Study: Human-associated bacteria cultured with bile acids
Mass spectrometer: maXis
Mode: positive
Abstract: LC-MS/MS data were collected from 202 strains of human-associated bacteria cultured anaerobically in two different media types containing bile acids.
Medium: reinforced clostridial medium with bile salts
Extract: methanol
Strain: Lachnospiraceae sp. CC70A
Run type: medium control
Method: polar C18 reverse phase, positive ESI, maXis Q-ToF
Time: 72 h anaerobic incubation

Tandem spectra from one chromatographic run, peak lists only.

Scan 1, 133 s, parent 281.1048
peakList = {264.0601: 56, 244.1565: 64, 235.1030: 78, 232.1314: 62, 230.0277: 56, 226.0711: 61, 208.1339: 57, 194.9990: 57, 194.1057: 54, 186.9570: 53, 171.0812: 56, 167.9025: 60, 166.0734: 189, 159.0163: 55, 158.0139: 294, 156.0618: 91, 146.9271: 55, 142.0706: 53, 132.0121: 75, 130.0483: 96, 130.0168: 147, 129.0854: 128, 120.0644: 999, 117.0504: 56, 112.0695: 64, 112.0051: 138, 111.0556: 95, 110.8966: 50, 110.0544: 226, 103.0359: 148, 99.0751: 102, 91.0365: 52, 88.0172: 59, 84.9401: 124, 84.0625: 240, 83.0408: 57}

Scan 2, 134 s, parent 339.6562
peakList = {323.1391: 923, 306.1139: 80, 305.1289: 310, 299.1630: 121, 288.1028: 296, 287.1151: 99, 271.1658: 138, 266.1147: 517, 260.1050: 89, 253.1581: 88, 249.0882: 176, 248.1076: 148, 245.1209: 73, 244.1551: 143, 244.1204: 344, 227.0911: 236, 220.1120: 75, 186.0723: 89, 177.0882: 295, 175.1066: 133, 165.0418: 93, 158.0802: 153, 156.0632: 82, 155.0788: 296, 147.0607: 278, 130.0358: 274, 129.0850: 134, 127.0344: 75, 120.0648: 441, 112.0700: 113, 111.0578: 68, 110.0544: 999, 86.0774: 186, 86.0422: 123, 84.0626: 80, 84.0238: 160}

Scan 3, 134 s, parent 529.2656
peakList = {527.3024: 160, 522.6530: 143, 522.1970: 158, 454.1931: 120, 423.2629: 151, 408.1890: 172, 388.6619: 120, 361.1904: 218, 304.1105: 131, 287.1182: 126, 268.1487: 141, 268.1271: 122, 251.1409: 145, 249.0900: 158, 245.1225: 255, 244.1188: 640, 240.1235: 220, 227.0919: 168, 223.1449: 131, 203.0942: 344, 203.0547: 155, 189.0907: 131, 187.0945: 999, 187.0582: 230, 186.1151: 151, 171.0609: 203, 155.0699: 284, 148.1052: 126, 147.0629: 162, 139.0374: 126, 134.0518: 122, 129.0861: 730, 115.0693: 120, 110.0539: 263, 86.0799: 195, 84.0609: 139}

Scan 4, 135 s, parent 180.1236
peakList = {176.9667: 67, 172.0113: 43, 150.0000: 82, 141.9459: 138, 138.1092: 76, 137.0661: 76, 128.0524: 76, 113.9480: 183, 108.9421: 86, 97.9538: 244, 95.0266: 71, 86.0786: 270, 85.0650: 71, 84.0614: 999}

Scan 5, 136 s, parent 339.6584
peakList = {324.1401: 63, 323.1381: 327, 317.1420: 63, 306.1293: 73, 305.1306: 192, 304.1515: 57, 288.1031: 96, 267.1153: 86, 266.1152: 123, 249.0897: 136, 244.1520: 64, 244.1219: 166, 227.0943: 98, 208.0989: 63, 177.0881: 225, 175.1071: 353, 172.0624: 70, 165.0490: 63, 158.0791: 114, 155.0785: 150, 147.0616: 196, 143.0668: 74, 141.0531: 68, 138.0502: 59, 136.0604: 127, 130.0342: 110, 129.0853: 128, 121.0683: 122, 120.0644: 999, 115.0692: 81, 111.0563: 65, 110.0542: 678, 86.0767: 183, 86.0411: 251, 84.0612: 125, 84.0239: 63}

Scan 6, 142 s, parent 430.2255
peakList = {397.1598: 370, 380.1656: 222, 363.1707: 282, 329.1743: 137, 316.1317: 136, 314.1640: 150, 303.1672: 128, 302.1622: 870, 270.1002: 132, 269.0974: 655, 266.1153: 423, 260.1123: 184, 254.1396: 216, 252.1352: 120, 244.1184: 165, 235.1091: 243, 217.1069: 412, 207.1123: 165, 199.0959: 125, 189.1102: 182, 183.1365: 178, 171.0631: 578, 169.1199: 273, 166.0488: 228, 155.0706: 479, 143.0666: 472, 129.0860: 351, 127.0708: 272, 110.0542: 999, 104.0355: 137, 101.0536: 482, 86.0774: 378, 86.0409: 641, 84.0620: 272, 84.0251: 331, 83.0410: 121}

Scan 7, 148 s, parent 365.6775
peakList = {304.1508: 125, 272.1247: 117, 245.1552: 121, 245.1176: 158, 244.1547: 333, 233.1575: 129, 227.1268: 117, 217.1226: 242, 199.0975: 155, 195.0737: 130, 185.1530: 118, 182.0700: 137, 175.0751: 150, 170.0502: 183, 167.0685: 429, 166.0747: 145, 165.0424: 138, 159.0811: 189, 157.1202: 344, 156.0648: 115, 147.0979: 267, 143.1051: 294, 139.0717: 186, 136.0612: 229, 130.0724: 117, 129.0867: 305, 120.0641: 457, 116.0543: 212, 115.0707: 126, 112.0717: 115, 110.0538: 244, 104.0365: 116, 102.0359: 134, 86.0779: 999, 84.0612: 306, 84.0250: 367}

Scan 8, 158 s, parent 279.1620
peakList = {204.1276: 43, 171.0986: 35, 166.0742: 102, 136.0605: 91, 121.0671: 57, 120.0642: 999, 112.0678: 21, 107.0322: 87, 103.0371: 69, 91.0374: 31, 87.0809: 21, 86.0776: 446}

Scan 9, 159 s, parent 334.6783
peakList = {326.1658: 81, 310.1400: 35, 309.1381: 164, 267.1270: 43, 264.1262: 56, 263.1274: 31, 239.1288: 76, 230.1474: 59, 229.1441: 469, 229.1097: 43, 213.0959: 42, 213.0718: 30, 212.0925: 449, 202.1153: 74, 201.1122: 999, 195.0640: 106, 184.0937: 223, 183.1354: 87, 183.0975: 51, 173.1157: 59, 167.0676: 204, 166.0744: 115, 157.0901: 29, 156.0876: 177, 143.1022: 122, 142.0894: 32, 141.0881: 156, 139.0716: 55, 132.0866: 44, 125.0522: 45, 120.0649: 59, 115.0694: 39, 115.0331: 28, 98.0054: 38, 88.0206: 57, 86.0771: 346}

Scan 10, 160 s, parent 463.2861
peakList = {461.2741: 161, 454.2854: 111, 453.2829: 146, 361.1829: 279, 360.1881: 106, 348.1959: 122, 339.1971: 413, 263.1313: 212, 251.1411: 170, 245.1300: 115, 243.1285: 185, 231.1589: 192, 230.1483: 226, 229.1440: 999, 228.1603: 131, 226.1063: 920, 225.1115: 109, 205.0882: 225, 201.1086: 187, 198.1094: 172, 197.1156: 133, 183.1373: 263, 182.0688: 119, 169.1183: 116, 158.0781: 105, 157.0845: 298, 143.1007: 136, 136.0599: 178, 129.0864: 644, 120.0641: 325, 118.0707: 342, 115.0729: 135, 110.0550: 126, 86.0771: 901, 84.0592: 126, 84.0255: 119}

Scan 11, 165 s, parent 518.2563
peakList = {518.2536: 746, 470.7051: 40, 420.1920: 191, 419.1863: 999, 408.2456: 29, 381.1482: 28, 374.1815: 46, 373.1792: 154, 340.2021: 24, 316.1368: 24, 307.0985: 88, 306.0992: 509, 303.0800: 25, 287.1029: 25, 277.1824: 24, 251.1244: 34, 240.1210: 39, 230.1320: 49, 230.1030: 27, 226.1088: 30, 215.1263: 64, 201.1104: 46, 198.1071: 25, 183.1388: 32, 177.0880: 26, 173.1139: 31, 159.0780: 41, 136.0601: 119, 129.0878: 103, 121.0646: 25, 120.0643: 116, 112.0689: 45, 110.0542: 32, 91.0363: 33, 86.0778: 49, 84.0620: 47}

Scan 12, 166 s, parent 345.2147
peakList = {330.1880: 50, 320.1973: 28, 319.2060: 23, 279.1385: 63, 261.1276: 67, 253.1412: 31, 252.1446: 89, 251.1413: 999, 234.1161: 148, 233.1287: 98, 230.1468: 53, 229.1445: 380, 224.1461: 146, 223.1448: 861, 214.1201: 37, 211.1364: 52, 206.1170: 74, 199.1675: 26, 193.1245: 28, 185.1528: 42, 183.1360: 131, 179.1255: 48, 178.1224: 214, 169.0953: 29, 167.0527: 23, 166.0487: 213, 161.0961: 35, 138.0511: 51, 136.0629: 53, 127.0699: 31, 117.0608: 29, 116.0543: 280, 111.0592: 80, 110.0543: 976, 86.0770: 204, 83.0410: 36}

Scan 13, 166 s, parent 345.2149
peakList = {331.1752: 34, 330.1881: 90, 319.2071: 31, 279.1384: 42, 262.1255: 32, 261.1246: 32, 252.1430: 138, 251.1410: 999, 235.1185: 21, 234.1140: 60, 233.1307: 29, 230.1463: 24, 229.1437: 377, 224.1486: 111, 223.1444: 941, 211.1314: 53, 207.1182: 23, 206.1172: 61, 185.1508: 21, 183.1364: 123, 183.0958: 21, 179.1252: 38, 178.1209: 242, 166.0481: 111, 138.0517: 51, 136.0598: 26, 116.0539: 164, 112.0636: 20, 111.0570: 46, 110.0541: 778, 86.0773: 180}

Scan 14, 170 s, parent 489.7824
peakList = {454.2488: 74, 453.2421: 149, 437.2097: 48, 426.2420: 53, 425.2500: 191, 357.1824: 39, 341.1567: 96, 340.1559: 540, 339.1601: 41, 327.2055: 89, 326.2012: 441, 312.1605: 84, 296.1487: 35, 245.1179: 45, 243.1042: 40, 230.1463: 112, 229.1449: 999, 228.1248: 62, 227.1684: 33, 227.1120: 57, 226.1092: 404, 226.0660: 35, 209.0873: 35, 201.1150: 47, 195.1008: 56, 174.1152: 36, 173.1160: 242, 167.1069: 38, 143.1028: 34, 120.0663: 73, 116.0531: 53, 115.0704: 92, 110.0553: 37, 101.0526: 45, 87.0376: 42, 86.0771: 224}

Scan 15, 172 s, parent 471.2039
peakList = {457.6815: 177, 440.2515: 126, 440.1556: 69, 417.1460: 73, 391.1542: 72, 382.1193: 74, 251.1434: 71, 245.1191: 164, 230.1473: 107, 229.1442: 999, 229.1044: 89, 217.1221: 198, 217.0705: 414, 212.0912: 163, 211.1375: 81, 201.1156: 99, 199.0594: 145, 189.0755: 219, 187.0568: 86, 185.0791: 226, 184.0990: 98, 183.1360: 87, 171.0654: 208, 167.0689: 138, 160.0798: 67, 159.0656: 155, 157.0846: 83, 153.0496: 97, 145.0466: 74, 129.0512: 135, 120.0648: 612, 116.0533: 305, 110.0551: 166, 86.0767: 325, 84.0626: 71, 84.0253: 113}

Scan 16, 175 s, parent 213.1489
peakList = {211.1339: 77, 211.0375: 42, 197.0987: 42, 195.0812: 40, 186.1710: 47, 185.1519: 245, 171.1074: 85, 170.0930: 57, 168.1340: 125, 167.0089: 54, 158.0231: 64, 154.0599: 102, 141.1308: 70, 140.1290: 999, 140.0900: 70, 140.0568: 42, 139.0752: 70, 131.9111: 104, 125.9721: 67, 125.0565: 32, 114.0743: 384, 113.0184: 135, 107.0656: 56, 100.0581: 114, 98.0813: 53, 94.0458: 120, 86.0772: 602, 86.0421: 50, 85.0222: 57, 84.9387: 145, 84.0624: 302, 81.0505: 109, 79.0354: 47}

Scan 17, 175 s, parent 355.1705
peakList = {347.1693: 524, 346.6677: 916, 345.6665: 430, 342.1783: 370, 338.6542: 305, 338.1587: 324, 337.6638: 358, 334.1339: 271, 332.6695: 320, 320.1372: 999, 311.1266: 287, 305.1425: 264, 303.0928: 260, 297.1341: 641, 265.1075: 271, 265.0425: 320, 258.1133: 324, 256.0555: 336, 211.1036: 347, 197.1192: 271, 177.0909: 569, 171.1382: 731, 86.0774: 434}

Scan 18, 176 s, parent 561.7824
peakList = {527.2888: 41, 522.2794: 32, 512.7501: 44, 512.2542: 31, 502.2626: 38, 502.2147: 27, 462.2260: 28, 431.7163: 43, 431.2155: 131, 430.7138: 212, 422.6959: 49, 422.1964: 52, 366.1824: 28, 361.1946: 30, 360.1874: 68, 359.1969: 30, 309.1481: 41, 276.1090: 28, 264.1349: 51, 263.1309: 209, 252.0909: 30, 246.1181: 30, 245.1162: 163, 236.1364: 57, 235.1330: 651, 233.1164: 28, 231.1054: 65, 230.1048: 100, 218.1288: 111, 217.1229: 386, 155.0665: 30, 137.0656: 87, 136.0600: 999, 120.0633: 88, 87.0827: 32, 86.0784: 85}

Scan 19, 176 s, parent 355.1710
peakList = {353.1486: 228, 353.1030: 180, 349.1604: 191, 348.0831: 330, 347.1663: 483, 346.6732: 369, 345.6567: 272, 341.1885: 194, 325.1416: 230, 320.1356: 475, 314.1660: 180, 311.1275: 375, 300.0888: 222, 297.1334: 999, 273.0816: 272, 266.1144: 247, 257.1208: 244, 256.1118: 186, 197.1139: 352, 177.0906: 280, 132.0869: 178, 120.0651: 244, 110.0541: 239, 86.0760: 214}

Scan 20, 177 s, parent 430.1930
peakList = {430.1948: 410, 407.6916: 48, 407.2122: 48, 384.2016: 45, 383.1882: 55, 382.6649: 45, 381.6630: 53, 381.1590: 254, 380.6586: 999, 365.6724: 55, 358.1574: 40, 340.1135: 49, 337.1538: 50, 330.1311: 89, 326.1824: 51, 317.1387: 62, 316.1319: 207, 310.1528: 369, 303.1324: 51, 296.1617: 42, 287.1511: 83, 270.1218: 84, 264.3250: 38, 263.0941: 43, 260.1224: 39, 235.0933: 55, 199.1705: 72, 159.0787: 38, 157.1185: 89, 129.0851: 106, 98.0421: 55, 86.0768: 99, 84.0610: 61, 84.0273: 61}

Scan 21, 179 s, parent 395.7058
peakList = {394.1892: 258, 376.1504: 130, 360.1213: 122, 348.1373: 112, 328.1664: 154, 322.0937: 135, 318.1349: 252, 302.1419: 112, 286.1650: 112, 280.1612: 122, 279.1249: 149, 269.1403: 112, 261.1164: 422, 245.1228: 640, 239.1167: 202, 233.1246: 258, 229.1445: 656, 228.1777: 175, 225.0662: 162, 218.1174: 125, 217.1237: 579, 188.0946: 117, 184.0840: 128, 156.0680: 178, 155.0671: 311, 139.9979: 146, 137.0631: 130, 136.0612: 343, 135.9921: 117, 120.0639: 999, 115.0675: 125, 110.0539: 130, 98.0422: 125, 86.0450: 181, 84.0607: 120, 82.9596: 138}

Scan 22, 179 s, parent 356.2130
peakList = {347.1655: 199, 330.1047: 188, 325.9711: 185, 318.1056: 177, 287.9732: 199, 287.1393: 141, 286.0970: 149, 277.1006: 152, 274.0898: 144, 264.1079: 152, 249.1647: 125, 249.1152: 138, 246.1405: 188, 230.1327: 130, 223.1384: 133, 222.0726: 158, 221.0524: 152, 213.0753: 199, 210.0834: 136, 202.0935: 125, 199.1241: 149, 197.1203: 274, 193.0739: 130, 190.1085: 141, 172.0969: 324, 155.0941: 136, 141.0860: 280, 132.0829: 230, 129.0491: 169, 128.0555: 149, 120.0646: 244, 103.0401: 241, 86.0783: 999, 85.0322: 138, 84.0611: 130, 84.0251: 495}

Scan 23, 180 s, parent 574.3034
peakList = {526.7894: 178, 511.2588: 197, 495.2250: 184, 478.7380: 178, 471.2348: 181, 453.2306: 225, 431.1393: 176, 411.2323: 202, 392.9688: 173, 364.2346: 212, 340.1613: 278, 326.1970: 388, 302.1460: 173, 263.1303: 380, 251.1422: 343, 249.1077: 236, 244.1169: 289, 230.1230: 186, 230.0992: 218, 229.1453: 391, 226.1086: 191, 216.1298: 265, 215.1247: 273, 211.1323: 357, 201.1115: 244, 188.0962: 191, 187.0957: 907, 185.1540: 233, 183.1338: 496, 182.0683: 197, 173.1182: 260, 120.0630: 223, 116.0546: 999, 110.0580: 218, 86.0769: 388, 84.0614: 189}

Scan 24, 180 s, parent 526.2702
peakList = {508.2354: 71, 438.1908: 57, 425.2117: 80, 407.1836: 69, 400.2038: 56, 399.1973: 137, 390.1674: 75, 389.1690: 97, 383.2302: 123, 377.1754: 84, 376.6735: 83, 372.1594: 80, 371.1574: 139, 361.1712: 114, 343.1611: 144, 341.1440: 192, 315.1608: 55, 314.1463: 79, 313.1472: 118, 302.1442: 264, 286.1637: 169, 282.1710: 61, 274.1471: 72, 245.1189: 206, 234.1183: 127, 230.1467: 123, 229.1445: 999, 218.1205: 89, 217.1226: 135, 211.1361: 58, 183.1363: 108, 182.1093: 77, 171.1350: 125, 155.0678: 175, 127.0688: 106, 120.0655: 148}

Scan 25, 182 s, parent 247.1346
peakList = {245.1276: 61, 214.0401: 52, 204.0817: 61, 197.1162: 50, 186.0711: 62, 184.0588: 78, 178.8948: 54, 174.1138: 653, 170.0833: 61, 159.0890: 44, 157.0887: 59, 156.0742: 145, 152.0908: 42, 149.0658: 59, 144.0677: 67, 141.0892: 40, 140.9357: 35, 137.0532: 39, 136.8892: 34, 131.0617: 66, 130.0560: 57, 127.0692: 36, 121.0672: 179, 120.0640: 999, 117.0523: 90, 113.0182: 172, 105.0520: 85, 105.0149: 55, 100.0588: 135, 96.0634: 48, 91.0372: 101, 86.0768: 47, 84.0232: 69, 82.0458: 55, 79.0358: 71}

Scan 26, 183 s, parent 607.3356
peakList = {582.3496: 59, 581.3438: 60, 562.2701: 67, 512.2784: 48, 484.2870: 44, 379.1624: 48, 376.2144: 41, 365.2121: 200, 338.2206: 66, 337.2163: 268, 263.1282: 50, 261.1162: 55, 253.1288: 46, 252.1278: 64, 245.1187: 54, 244.1189: 51, 240.1633: 50, 233.1179: 50, 231.1062: 44, 230.1030: 999, 217.1254: 108, 214.1486: 56, 213.1498: 196, 213.0736: 139, 185.1521: 117, 183.1379: 132, 159.0831: 46, 155.0678: 73, 136.0605: 187, 133.0459: 70, 129.0840: 40, 120.0666: 79, 110.0551: 49, 86.0785: 101, 84.0618: 61, 84.0239: 48}

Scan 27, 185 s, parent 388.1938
peakList = {384.6643: 211, 369.1613: 292, 368.6677: 474, 366.0923: 137, 362.1545: 220, 361.6513: 317, 360.6584: 218, 359.6625: 193, 346.6689: 124, 346.1593: 124, 334.1549: 168, 321.1455: 184, 320.1385: 198, 312.1310: 153, 311.1385: 180, 283.0443: 128, 245.1062: 148, 233.1566: 130, 217.1199: 132, 199.1328: 175, 177.0904: 148, 171.1366: 999, 120.0643: 281}

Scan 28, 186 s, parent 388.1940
peakList = {384.6658: 196, 376.1597: 177, 369.6688: 150, 369.1659: 263, 368.6640: 647, 362.1676: 117, 361.6600: 323, 361.1544: 135, 360.6630: 145, 359.6612: 212, 347.1606: 99, 346.6719: 296, 345.6676: 179, 320.1388: 289, 305.1461: 126, 297.1349: 471, 199.1301: 105, 177.0894: 317, 171.1359: 999, 126.0402: 151, 120.0626: 224, 84.0241: 145}

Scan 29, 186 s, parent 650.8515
peakList = {610.3389: 38, 609.3383: 138, 596.3271: 28, 595.3260: 57, 594.3253: 106, 581.3548: 43, 463.2668: 27, 455.2627: 30, 440.2448: 29, 408.1885: 41, 399.1969: 34, 366.2186: 30, 365.2131: 190, 338.2164: 44, 337.2163: 264, 301.1845: 58, 300.1847: 275, 269.1530: 48, 263.1290: 45, 255.1624: 43, 252.1228: 39, 245.1186: 38, 231.1072: 76, 230.1033: 999, 213.0770: 113, 202.1155: 64, 201.1120: 186, 183.1355: 29, 173.1147: 94, 169.1215: 31, 136.0585: 32, 133.0466: 58, 129.0885: 31, 110.0550: 36, 87.0804: 29, 86.0778: 89}

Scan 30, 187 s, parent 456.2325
peakList = {439.1853: 85, 436.7236: 30, 433.2526: 32, 406.2103: 37, 405.2049: 75, 402.1724: 30, 384.2276: 52, 383.2187: 81, 372.1292: 32, 341.1065: 37, 326.6614: 32, 321.1414: 31, 318.1698: 34, 293.1125: 41, 263.1332: 57, 247.1339: 35, 245.1161: 76, 236.1370: 110, 235.1354: 317, 229.1382: 61, 227.0863: 38, 223.1120: 30, 217.1236: 157, 199.0941: 68, 195.0654: 41, 155.0664: 31, 141.0127: 30, 138.0648: 63, 137.0646: 237, 136.0612: 999, 121.0689: 37, 120.0649: 87, 119.0515: 32, 119.0300: 67, 112.0601: 37, 110.0601: 54}

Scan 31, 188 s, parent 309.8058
peakList = {306.9321: 117, 305.9340: 98, 291.0485: 115, 283.0659: 139, 275.1104: 160, 264.0933: 165, 242.0909: 98, 239.0487: 98, 227.0314: 98, 222.9771: 100, 218.9398: 105, 202.1525: 100, 162.0865: 103, 154.0460: 112, 139.8698: 110, 136.0597: 999, 135.0937: 103, 131.0522: 98, 127.0698: 120, 119.0306: 129, 116.0513: 158, 91.0343: 191, 86.0775: 813, 84.9401: 134}

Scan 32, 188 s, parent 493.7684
peakList = {491.2562: 135, 486.2741: 111, 408.1701: 117, 399.1967: 269, 397.0413: 117, 381.1902: 121, 366.2086: 160, 366.0646: 107, 365.2139: 381, 360.1845: 146, 358.1383: 107, 344.1537: 121, 339.2176: 152, 338.2126: 197, 337.2147: 517, 323.1388: 113, 287.1608: 115, 279.1609: 146, 269.1561: 187, 252.1303: 107, 245.1225: 295, 235.1305: 301, 233.1560: 107, 229.1433: 263, 226.1085: 152, 217.1212: 205, 212.1374: 111, 183.1377: 279, 171.0988: 129, 155.0666: 267, 143.1039: 320, 136.0608: 831, 129.0850: 115, 116.0550: 999, 115.0725: 115, 86.0782: 248}

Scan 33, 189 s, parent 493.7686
peakList = {480.2797: 86, 471.2069: 112, 468.2618: 118, 462.2511: 86, 428.7603: 88, 399.2003: 311, 395.1357: 86, 365.2174: 259, 360.1989: 103, 337.2172: 426, 302.1503: 96, 297.2001: 91, 276.9724: 89, 275.1187: 89, 263.1283: 120, 254.1448: 86, 252.1268: 256, 251.1405: 117, 245.1181: 149, 244.0898: 86, 235.1321: 450, 229.1419: 151, 226.1451: 155, 217.1266: 201, 199.1302: 130, 198.0435: 91, 194.9598: 86, 184.1389: 89, 173.1235: 122, 155.0690: 326, 140.0624: 98, 136.0614: 506, 120.0621: 155, 116.0534: 999, 110.0534: 93, 86.0750: 141}

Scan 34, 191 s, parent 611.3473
peakList = {584.3249: 107, 583.3198: 217, 493.3140: 47, 492.3143: 72, 472.2897: 56, 469.2170: 49, 456.2752: 50, 455.2631: 140, 428.2707: 45, 427.2633: 94, 399.2023: 39, 396.2637: 41, 395.2613: 197, 367.2665: 63, 355.1594: 60, 297.1987: 43, 296.1908: 203, 295.1827: 61, 247.1506: 46, 247.1076: 73, 246.1074: 135, 245.1032: 999, 217.1223: 49, 201.1138: 101, 199.0933: 43, 197.1166: 158, 187.0975: 48, 183.1410: 37, 169.1220: 96, 129.0872: 62, 126.0379: 37, 120.0651: 70, 110.0520: 49, 101.0522: 97, 86.0781: 152, 84.0255: 63}

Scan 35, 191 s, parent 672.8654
peakList = {669.3059: 189, 641.3297: 191, 625.8074: 162, 605.0465: 165, 604.3285: 154, 544.2726: 154, 541.2321: 215, 539.2580: 170, 527.7872: 167, 496.3140: 282, 474.2831: 308, 473.2750: 999, 459.2481: 207, 398.2430: 154, 397.2467: 369, 343.1444: 173, 298.1683: 306, 296.1890: 324, 270.1002: 170, 245.1117: 175, 230.1082: 529, 229.1389: 340, 226.1116: 197, 215.0938: 191, 201.1111: 205, 197.1183: 433, 169.1180: 319, 147.0604: 194, 142.0353: 175, 137.0654: 242, 129.0875: 178, 120.0667: 611, 116.0520: 197, 110.0527: 236, 86.0765: 345, 84.0249: 220}

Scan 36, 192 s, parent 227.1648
peakList = {218.9258: 29, 216.9034: 30, 200.9362: 42, 199.1660: 27, 199.1253: 28, 194.0166: 29, 184.0769: 31, 182.1410: 48, 170.0928: 56, 170.0460: 29, 161.0963: 37, 157.9766: 30, 155.1472: 58, 154.1451: 584, 154.1139: 29, 147.0397: 30, 146.0807: 26, 144.0669: 39, 141.0749: 26, 138.9439: 29, 135.9269: 27, 132.0632: 26, 125.0534: 71, 124.0689: 36, 118.9240: 38, 114.9389: 28, 114.0748: 245, 113.0194: 29, 109.9724: 34, 98.0753: 47, 97.0491: 74, 86.0777: 999, 86.0404: 65, 84.0588: 25, 81.9422: 32, 75.0362: 32}

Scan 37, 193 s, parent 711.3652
peakList = {698.3815: 240, 696.9703: 121, 674.3454: 104, 673.3374: 225, 637.2984: 103, 636.6203: 159, 618.8009: 132, 606.2416: 112, 599.3255: 116, 546.6318: 131, 496.3014: 127, 476.0078: 129, 461.2139: 136, 429.2122: 165, 428.2080: 999, 410.2076: 101, 385.6880: 112, 384.1759: 129, 383.2761: 134, 331.1524: 167, 323.1581: 142, 314.1321: 126, 296.1460: 146, 296.0884: 112, 263.1230: 127, 227.1070: 117, 226.1111: 119, 205.0991: 106, 198.1197: 149, 185.0791: 127, 136.0592: 142, 129.0860: 167, 120.0651: 304, 115.0697: 131, 86.0771: 377, 84.0614: 256}

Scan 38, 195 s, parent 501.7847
peakList = {484.2958: 114, 448.2207: 192, 408.1839: 133, 400.2053: 131, 399.1996: 229, 384.2152: 110, 383.2270: 543, 382.1492: 105, 349.0388: 94, 337.2193: 101, 331.1935: 93, 318.1368: 143, 300.1438: 112, 286.1692: 283, 277.1552: 98, 268.1548: 135, 262.1204: 129, 261.1097: 112, 245.1161: 547, 233.1186: 133, 230.1499: 295, 229.1438: 999, 217.1205: 539, 214.1556: 131, 213.1534: 358, 186.1564: 157, 185.1506: 447, 183.1373: 148, 155.0649: 400, 136.0610: 571, 127.0715: 241, 120.0643: 248, 110.0538: 126, 86.0765: 225, 85.0624: 103, 84.0258: 140}

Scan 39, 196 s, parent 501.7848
peakList = {486.2492: 85, 400.2034: 71, 399.1944: 120, 384.2263: 150, 383.2267: 393, 381.1995: 93, 380.1945: 86, 376.2226: 75, 372.2045: 84, 367.2255: 74, 365.2212: 105, 337.2176: 142, 302.1376: 71, 287.1748: 127, 286.1702: 246, 270.1338: 145, 268.1612: 70, 261.1176: 145, 245.1178: 167, 235.1413: 71, 233.1180: 320, 230.1434: 226, 229.1445: 999, 218.1212: 116, 217.1232: 328, 213.1500: 317, 207.1176: 75, 185.1525: 574, 183.1389: 70, 156.0642: 74, 155.0685: 457, 137.0635: 224, 136.0596: 430, 127.0724: 153, 120.0641: 89, 86.0773: 435}

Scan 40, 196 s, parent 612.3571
peakList = {605.9178: 155, 584.3348: 323, 583.3192: 555, 566.2961: 143, 565.3820: 175, 564.2978: 141, 532.9165: 143, 507.2940: 244, 492.3430: 141, 395.2586: 178, 344.1768: 518, 343.1778: 239, 342.1706: 225, 326.1720: 229, 298.2029: 323, 261.1508: 180, 247.1200: 227, 246.1074: 210, 245.1052: 851, 230.1109: 178, 229.1116: 271, 227.0954: 439, 226.1087: 175, 209.0739: 145, 200.1400: 306, 199.1320: 999, 199.0942: 313, 197.1193: 212, 189.0766: 215, 183.1015: 222, 172.1351: 183, 171.1391: 705, 129.0857: 424, 118.0708: 308, 100.9295: 155, 84.0242: 158}
